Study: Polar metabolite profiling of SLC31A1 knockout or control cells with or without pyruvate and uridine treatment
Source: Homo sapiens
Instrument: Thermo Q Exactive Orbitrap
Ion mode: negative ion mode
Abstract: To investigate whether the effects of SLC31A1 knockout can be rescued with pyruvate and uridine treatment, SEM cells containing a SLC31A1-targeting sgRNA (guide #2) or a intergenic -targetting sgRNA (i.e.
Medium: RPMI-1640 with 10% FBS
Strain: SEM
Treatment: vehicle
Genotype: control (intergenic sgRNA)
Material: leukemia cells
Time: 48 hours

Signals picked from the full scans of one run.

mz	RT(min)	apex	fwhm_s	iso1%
229.987	7.24	9.3e6	3	11
152.989	7.24	8.9e6	6	-
169.992	7.24	6.2e6	6	6
790.943	7.24	5.2e6	6	-
350.976	7.24	5.1e6	3	14
122.991	7.24	2.1e6	6	-
276.988	7.24	1.9e6	3	-
180.067	7.24	1.6e6	13	11
275.979	7.24	1.6e6	3	-
257.982	7.32	2.7e7	3	13
306.986	7.32	1.2e7	3	11
229.987	7.32	3.0e6	3	11
365.993	7.44	2.3e6	24	-
323.063	7.49	3.4e6	24	12
89.024	7.49	2.5e6	6	-
94.981	7.57	4.3e6	41	-
394.966	7.59	5.0e7	3	17
257.982	7.59	9.2e6	3	15
306.986	7.59	6.6e6	3	15
363.038	7.62	2.3e6	15	-
277.038	7.62	2.1e6	15	10
130.015	7.64	9.4e6	26	4
88.004	7.64	2.9e6	23	-
131.035	7.67	2.8e6	14	-
257.982	7.72	7.7e6	3	12
306.986	7.72	4.6e6	3	11
396.961	7.72	2.7e6	3	-
103.004	7.74	4.1e7	8	-
173.009	7.74	7.2e6	34	8
355.052	7.74	1.9e6	24	13
164.028	7.77	1.1e7	7	-
335.043	7.79	4.3e7	9	11
334.047	7.79	1.1e7	8	-
367.070	7.79	2.6e6	7	11
369.014	7.79	1.9e6	7	9
349.040	7.79	1.6e6	13	-
163.025	7.84	2.5e8	13	6
103.004	7.84	7.1e7	9	3
195.051	7.84	1.1e7	13	7
327.057	7.84	9.5e6	12	13
